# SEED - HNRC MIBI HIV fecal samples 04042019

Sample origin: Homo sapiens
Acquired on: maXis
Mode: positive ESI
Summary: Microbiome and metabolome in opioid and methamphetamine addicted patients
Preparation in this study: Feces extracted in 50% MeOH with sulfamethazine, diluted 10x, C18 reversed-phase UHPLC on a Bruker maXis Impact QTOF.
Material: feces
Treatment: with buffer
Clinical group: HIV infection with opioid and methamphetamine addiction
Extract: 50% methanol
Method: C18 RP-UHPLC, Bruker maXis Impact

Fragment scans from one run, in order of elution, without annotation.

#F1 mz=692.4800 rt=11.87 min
692.4838 100
625.3948 10
581.3574 8
233.1900 4

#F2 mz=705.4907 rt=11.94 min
705.4892 100
703.5828 4
703.5053 4
669.4187 5
626.3895 6
625.3773 4
581.3655 5
355.0688 4

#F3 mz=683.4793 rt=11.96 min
683.4749 100
403.2629 5
327.2244 6
226.9515 9
158.9672 7

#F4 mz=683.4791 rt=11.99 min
683.4767 100
327.2253 8
226.9537 9
216.9195 8
158.9635 8
